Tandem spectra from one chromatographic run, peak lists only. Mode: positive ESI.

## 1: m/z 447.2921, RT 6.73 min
MZ <- c(446.2792, 447.2903)
i <- c(40, 100)

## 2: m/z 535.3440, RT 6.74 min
MZ <- c(491.3623, 535.3436)
i <- c(1, 100)

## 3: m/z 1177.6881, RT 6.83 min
MZ <- c(265.7563, 533.2888, 551.3001, 591.3269, 609.3431, 610.3408, 649.3660, 667.3850, 725.4177, 1177.6852)
i <- c(6, 10, 32, 14, 39, 9, 12, 20, 8, 100)

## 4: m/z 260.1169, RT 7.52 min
MZ <- c(216.0561, 240.0561, 242.1222, 244.0507, 260.1175)
i <- c(1, 1, 1, 1, 100)

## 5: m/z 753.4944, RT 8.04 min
MZ <- c(753.4942)
i <- c(100)

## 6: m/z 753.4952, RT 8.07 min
MZ <- c(753.4944, 753.6129, 753.6626)
i <- c(100, 3, 3)

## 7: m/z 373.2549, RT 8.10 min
MZ <- c(372.2427, 373.2540)
i <- c(30, 100)

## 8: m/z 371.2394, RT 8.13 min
MZ <- c(371.2390)
i <- c(100)

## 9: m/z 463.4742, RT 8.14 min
MZ <- c(67.9062, 105.0673, 167.0854, 169.1812, 214.2532, 217.1448, 223.0782, 297.1625, 445.2774)
i <- c(12, 13, 14, 13, 100, 14, 16, 15, 17)

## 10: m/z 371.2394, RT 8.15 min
MZ <- c(371.2014, 371.2373)
i <- c(40, 100)

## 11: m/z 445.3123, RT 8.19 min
MZ <- c(93.0696, 135.1170, 137.0602, 151.0392, 175.1114, 214.2463, 371.2391, 413.1498, 427.2696, 431.9997)
i <- c(55, 60, 61, 62, 57, 67, 58, 56, 67, 100)

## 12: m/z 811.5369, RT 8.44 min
MZ <- c(811.5351)
i <- c(100)

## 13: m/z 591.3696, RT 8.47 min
MZ <- c(591.3690)
i <- c(100)

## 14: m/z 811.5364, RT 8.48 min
MZ <- c(811.5352, 811.7230)
i <- c(100, 3)

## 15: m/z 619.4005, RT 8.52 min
MZ <- c(619.4006)
i <- c(100)

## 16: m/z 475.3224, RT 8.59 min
MZ <- c(474.3097, 475.2746, 475.3228)
i <- c(15, 3, 100)

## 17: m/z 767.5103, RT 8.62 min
MZ <- c(60.0843, 767.5095)
i <- c(1, 100)

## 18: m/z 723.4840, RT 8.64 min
MZ <- c(723.4836)
i <- c(100)

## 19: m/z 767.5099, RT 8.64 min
MZ <- c(767.5100)
i <- c(100)

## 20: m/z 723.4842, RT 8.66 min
MZ <- c(723.4839, 723.6426)
i <- c(100, 3)

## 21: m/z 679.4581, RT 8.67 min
MZ <- c(679.4578)
i <- c(100)

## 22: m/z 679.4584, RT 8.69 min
MZ <- c(679.4576)
i <- c(100)

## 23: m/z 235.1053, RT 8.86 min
MZ <- c(111.0532, 151.0385, 152.0418, 235.1054)
i <- c(23, 57, 3, 100)

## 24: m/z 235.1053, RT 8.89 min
MZ <- c(111.0533, 151.0387, 152.0419, 235.1056)
i <- c(18, 45, 1, 100)

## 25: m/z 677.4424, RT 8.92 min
MZ <- c(677.4413)
i <- c(100)

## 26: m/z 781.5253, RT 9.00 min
MZ <- c(781.5245, 781.7031)
i <- c(100, 4)

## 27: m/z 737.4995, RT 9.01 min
MZ <- c(737.4987)
i <- c(100)

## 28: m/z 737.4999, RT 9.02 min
MZ <- c(737.4989, 737.6119)
i <- c(100, 3)

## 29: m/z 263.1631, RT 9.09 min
MZ <- c(59.0488, 147.0802, 175.1115, 203.1431, 205.1218, 217.1583, 235.1132, 245.1531, 245.1860, 263.1649)
i <- c(2, 2, 2, 2, 21, 6, 1, 41, 3, 100)

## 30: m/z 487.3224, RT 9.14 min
MZ <- c(487.3217)
i <- c(100)

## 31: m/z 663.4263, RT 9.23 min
MZ <- c(663.4263)
i <- c(100)

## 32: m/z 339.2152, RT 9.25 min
MZ <- c(123.1163, 127.0749, 195.1373, 229.1580, 261.1841, 271.1684, 289.1789, 303.1944, 321.2051, 339.2184)
i <- c(27, 32, 38, 40, 60, 56, 65, 35, 100, 56)

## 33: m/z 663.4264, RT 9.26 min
MZ <- c(662.4568, 663.4263)
i <- c(2, 100)

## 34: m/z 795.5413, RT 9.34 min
MZ <- c(795.5414, 795.6674)
i <- c(100, 3)

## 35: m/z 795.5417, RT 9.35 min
MZ <- c(795.5409, 795.7233)
i <- c(100, 3)

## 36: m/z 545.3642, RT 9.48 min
MZ <- c(545.3643)
i <- c(100)

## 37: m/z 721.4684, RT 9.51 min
MZ <- c(721.4677)
i <- c(100)

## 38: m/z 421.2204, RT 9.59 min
MZ <- c(146.9813, 203.0439, 221.0543, 321.1427, 322.1462, 341.2652, 342.2685, 359.2646, 397.1121, 417.1385)
i <- c(38, 11, 18, 80, 9, 100, 74, 2, 3, 4)

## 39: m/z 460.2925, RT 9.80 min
MZ <- c(459.3275, 460.3308)
i <- c(11, 100)

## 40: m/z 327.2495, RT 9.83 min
MZ <- c(233.0358, 327.2497)
i <- c(1, 100)

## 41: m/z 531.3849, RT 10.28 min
MZ <- c(411.3072, 531.3846)
i <- c(1, 100)

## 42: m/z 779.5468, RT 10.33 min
MZ <- c(779.5464, 779.7245)
i <- c(100, 3)

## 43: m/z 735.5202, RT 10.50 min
MZ <- c(735.5195)
i <- c(100)

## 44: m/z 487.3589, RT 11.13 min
MZ <- c(486.3841, 487.3591)
i <- c(11, 100)

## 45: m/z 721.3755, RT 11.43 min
MZ <- c(323.2536, 601.4249, 602.4246, 721.3748)
i <- c(1, 3, 1, 100)

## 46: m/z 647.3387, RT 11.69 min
MZ <- c(527.3898, 528.3939, 647.3387)
i <- c(3, 1, 100)

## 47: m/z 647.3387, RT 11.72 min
MZ <- c(527.3898, 528.3931, 647.3384)
i <- c(3, 1, 100)

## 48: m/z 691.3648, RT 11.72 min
MZ <- c(571.4165, 572.4196, 691.3650)
i <- c(3, 1, 100)

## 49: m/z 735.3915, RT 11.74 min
MZ <- c(615.4424, 616.4421, 735.3904)
i <- c(2, 1, 100)

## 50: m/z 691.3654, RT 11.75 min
MZ <- c(571.4150, 572.4194, 691.3646)
i <- c(3, 1, 100)

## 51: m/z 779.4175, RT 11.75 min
MZ <- c(659.4692, 660.4648, 779.4167)
i <- c(2, 1, 100)

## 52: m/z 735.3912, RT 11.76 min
MZ <- c(615.4426, 616.4456, 735.3911)
i <- c(2, 1, 100)

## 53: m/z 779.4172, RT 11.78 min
MZ <- c(659.4683, 660.4638, 779.4168)
i <- c(2, 1, 100)

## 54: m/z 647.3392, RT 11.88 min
MZ <- c(527.3896, 528.3936, 647.3392)
i <- c(3, 1, 100)

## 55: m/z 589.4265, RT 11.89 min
MZ <- c(469.3456, 589.4268)
i <- c(1, 100)

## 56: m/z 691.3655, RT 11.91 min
MZ <- c(571.4174, 572.4232, 691.3599)
i <- c(3, 1, 100)

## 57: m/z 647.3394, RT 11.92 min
MZ <- c(479.2343, 527.3888, 528.3904, 535.2948, 536.3026, 591.3574, 592.3575, 647.3387)
i <- c(2, 3, 1, 10, 2, 9, 2, 100)

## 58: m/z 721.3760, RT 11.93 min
MZ <- c(61.9837, 109.8467, 196.0153, 266.9715, 377.9597, 397.2722, 601.4213, 621.1862, 641.4131, 721.3657)
i <- c(1, 1, 1, 1, 1, 3, 2, 1, 1, 100)

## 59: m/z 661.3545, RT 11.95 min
MZ <- c(541.4051, 542.4069, 661.3545)
i <- c(3, 2, 100)

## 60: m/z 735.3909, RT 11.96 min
MZ <- c(206.8485, 282.2086, 340.2553, 344.3758, 371.1607, 495.0263, 574.9489, 615.4445, 677.8184, 694.4691)
i <- c(34, 29, 31, 28, 45, 26, 29, 100, 40, 27)

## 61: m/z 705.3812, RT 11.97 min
MZ <- c(585.4305, 586.4363, 705.3801)
i <- c(3, 1, 100)

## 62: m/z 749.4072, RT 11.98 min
MZ <- c(385.1723, 386.1806, 596.5781, 605.1320, 629.4574, 630.4575, 749.4062)
i <- c(1, 1, 1, 1, 2, 2, 100)

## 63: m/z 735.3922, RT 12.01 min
MZ <- c(89.9717, 192.9591, 246.9732, 371.1629, 386.1794, 615.4363, 616.4451, 735.3919)
i <- c(1, 1, 1, 1, 1, 2, 1, 100)

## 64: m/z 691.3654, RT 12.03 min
MZ <- c(571.4141, 572.4163, 691.3660)
i <- c(3, 1, 100)

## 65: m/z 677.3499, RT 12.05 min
MZ <- c(200.1914, 309.2113, 423.9120, 441.7042, 448.6749, 476.2500, 482.7783, 557.3972, 582.6015, 626.5013)
i <- c(24, 23, 21, 22, 21, 22, 21, 100, 23, 23)

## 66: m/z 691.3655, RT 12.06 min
MZ <- c(239.1031, 423.3072, 434.2566, 490.3492, 558.0457, 571.4134, 572.4177, 646.0597, 691.3654)
i <- c(1, 1, 1, 1, 1, 3, 1, 1, 100)

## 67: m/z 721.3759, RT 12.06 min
MZ <- c(108.8832, 154.8856, 397.2718, 480.3076, 551.2899, 558.7656, 596.0416, 601.4236, 602.4243, 653.9321)
i <- c(23, 24, 60, 26, 25, 24, 25, 100, 44, 27)

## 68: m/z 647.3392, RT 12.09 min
MZ <- c(107.1458, 199.8403, 231.8674, 406.8802, 487.9710, 527.3911, 533.5509, 577.5334, 632.8281, 647.3326)
i <- c(1, 1, 1, 1, 1, 3, 1, 1, 1, 100)

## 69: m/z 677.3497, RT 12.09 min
MZ <- c(173.8071, 205.0720, 214.8837, 242.2841, 307.6831, 379.3569, 557.4002, 561.6874, 577.8128, 677.3444)
i <- c(1, 1, 1, 1, 1, 1, 4, 1, 1, 100)

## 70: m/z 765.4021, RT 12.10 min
MZ <- c(155.1258, 165.1427, 244.9229, 315.0678, 341.2649, 463.0052, 488.4301, 541.7089, 645.4474, 765.4023)
i <- c(1, 1, 1, 1, 2, 1, 1, 1, 1, 100)

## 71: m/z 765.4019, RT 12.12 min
MZ <- c(154.9927, 162.9381, 232.1206, 240.0659, 241.0927, 277.7616, 298.1281, 341.2636, 467.7823, 765.4006)
i <- c(1, 2, 1, 1, 1, 1, 2, 2, 1, 100)

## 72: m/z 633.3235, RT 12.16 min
MZ <- c(67.0167, 106.9896, 108.8596, 149.0931, 154.8287, 403.1628, 513.3726, 538.0972, 581.8020, 633.3237)
i <- c(1, 1, 1, 1, 1, 1, 4, 1, 1, 100)

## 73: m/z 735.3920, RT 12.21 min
MZ <- c(105.9264, 122.0596, 135.0630, 149.0957, 162.8846, 219.8650, 377.2599, 503.5697, 615.4387, 735.3905)
i <- c(1, 1, 1, 1, 1, 1, 1, 1, 2, 100)

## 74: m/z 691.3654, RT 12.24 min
MZ <- c(195.0983, 405.2224, 406.2253, 407.2288, 496.4031, 517.3810, 518.3849, 519.3917, 571.4145, 691.3644)
i <- c(3, 2, 3, 2, 2, 2, 7, 3, 4, 100)

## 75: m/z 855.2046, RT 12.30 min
MZ <- c(85.1110, 124.9035, 134.1113, 144.1192, 163.2140, 222.2710, 421.7407, 436.2716, 667.6890, 855.2028)
i <- c(5, 3, 3, 4, 3, 3, 4, 3, 3, 100)

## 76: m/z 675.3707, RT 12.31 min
MZ <- c(152.1624, 153.0517, 158.1911, 235.2363, 419.2761, 433.2869, 523.4680, 555.4208, 556.4258, 675.3696)
i <- c(1, 2, 1, 1, 2, 1, 2, 3, 1, 100)

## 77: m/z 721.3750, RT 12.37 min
MZ <- c(62.0066, 178.2123, 212.0181, 346.8353, 397.2738, 422.9088, 499.3854, 598.5425, 601.4202, 678.1731)
i <- c(27, 24, 25, 28, 100, 27, 26, 25, 30, 25)

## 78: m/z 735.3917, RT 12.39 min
MZ <- c(51.9798, 66.8808, 159.1657, 159.1772, 299.2285, 544.6524, 615.4399, 630.7279, 675.5156, 735.3893)
i <- c(2, 2, 2, 2, 2, 2, 3, 2, 2, 100)

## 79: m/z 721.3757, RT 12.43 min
MZ <- c(95.0039, 110.8861, 241.1274, 267.9734, 306.2014, 316.0013, 397.2724, 440.6837, 604.6382, 721.3654)
i <- c(2, 2, 2, 2, 2, 2, 14, 2, 2, 100)

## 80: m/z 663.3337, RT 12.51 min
MZ <- c(73.9080, 191.8163, 216.8285, 255.3168, 256.9117, 495.2619, 510.8918, 551.3254, 562.2495, 663.3274)
i <- c(2, 3, 2, 2, 2, 20, 2, 10, 2, 100)

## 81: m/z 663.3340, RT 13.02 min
MZ <- c(133.9169, 216.8465, 265.9615, 283.8499, 309.2753, 439.2000, 454.4948, 495.2642, 551.3210, 663.3345)
i <- c(3, 3, 3, 3, 4, 5, 3, 32, 10, 100)

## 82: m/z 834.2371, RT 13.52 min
MZ <- c(91.0568, 167.0547, 239.0942, 299.0605, 300.0612, 301.0579, 355.0682, 356.0693, 357.0663, 359.0272)
i <- c(28, 55, 75, 100, 32, 35, 76, 34, 54, 41)

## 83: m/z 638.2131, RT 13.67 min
MZ <- c(128.9148, 134.0659, 142.1807, 145.9217, 283.2618, 307.6801, 309.2778, 311.2935, 470.6609, 554.0631)
i <- c(3, 4, 4, 4, 99, 4, 4, 100, 4, 4)

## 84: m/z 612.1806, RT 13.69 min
MZ <- c(91.0568, 167.0547, 239.0940, 241.0913, 285.0083, 299.0605, 301.0580, 355.0683, 356.0690, 357.0662)
i <- c(41, 27, 54, 26, 21, 37, 34, 59, 37, 100)

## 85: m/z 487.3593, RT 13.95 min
MZ <- c(90.0762, 177.2054, 185.0222, 314.7622, 419.7303, 449.3720, 455.0052, 465.8877, 479.9945, 487.3616)
i <- c(5, 5, 5, 5, 5, 6, 5, 5, 11, 100)

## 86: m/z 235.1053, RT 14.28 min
MZ <- c(111.0530, 131.9736, 151.0383, 175.1101, 211.9268, 217.0839, 217.1223, 217.1575, 226.8928, 235.1061)
i <- c(18, 3, 46, 3, 3, 2, 2, 3, 3, 100)

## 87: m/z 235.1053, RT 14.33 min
MZ <- c(111.0529, 131.9737, 151.0382, 175.0740, 189.0902, 207.1005, 211.9274, 217.1221, 217.1566, 235.1059)
i <- c(18, 2, 48, 2, 2, 2, 2, 2, 3, 100)

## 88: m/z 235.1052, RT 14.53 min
MZ <- c(111.0531, 151.0386, 175.1117, 189.0901, 189.1275, 211.9271, 217.0851, 217.1218, 217.1573, 235.1065)
i <- c(15, 46, 2, 2, 2, 2, 2, 3, 3, 100)

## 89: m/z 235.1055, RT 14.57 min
MZ <- c(111.0531, 151.0384, 175.0746, 175.1113, 193.1219, 207.1016, 217.0852, 217.1226, 217.1579, 235.1063)
i <- c(18, 49, 2, 2, 2, 2, 2, 2, 3, 100)

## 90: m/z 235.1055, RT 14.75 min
MZ <- c(111.0531, 151.0385, 175.0742, 175.1116, 189.0909, 189.1269, 217.0858, 217.1206, 217.1588, 235.1063)
i <- c(15, 44, 2, 2, 2, 2, 2, 3, 2, 100)

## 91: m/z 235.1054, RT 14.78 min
MZ <- c(111.0531, 151.0384, 175.0753, 175.1112, 175.1478, 189.0906, 217.0851, 217.1204, 217.1579, 235.1062)
i <- c(17, 48, 2, 2, 2, 2, 2, 3, 2, 100)

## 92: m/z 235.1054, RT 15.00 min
MZ <- c(111.0531, 151.0384, 175.0747, 175.1114, 189.0907, 207.1001, 217.0836, 217.1214, 217.1571, 235.1057)
i <- c(16, 46, 2, 2, 2, 2, 2, 2, 2, 100)

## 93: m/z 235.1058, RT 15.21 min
MZ <- c(111.0529, 151.0384, 189.0903, 189.1260, 207.1007, 217.0484, 217.0850, 217.1212, 217.1573, 235.1052)
i <- c(16, 49, 5, 4, 5, 4, 7, 5, 4, 100)

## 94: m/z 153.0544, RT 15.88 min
MZ <- c(93.0693, 107.0488, 107.0850, 109.0643, 111.0436, 111.0800, 125.0592, 135.0439, 135.0803, 153.0558)
i <- c(5, 6, 8, 6, 16, 9, 31, 10, 7, 100)

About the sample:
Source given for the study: environmental samples
Instrument: LTQ Orbitrap Elite
Sample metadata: material: sea spray aerosol on filter
Data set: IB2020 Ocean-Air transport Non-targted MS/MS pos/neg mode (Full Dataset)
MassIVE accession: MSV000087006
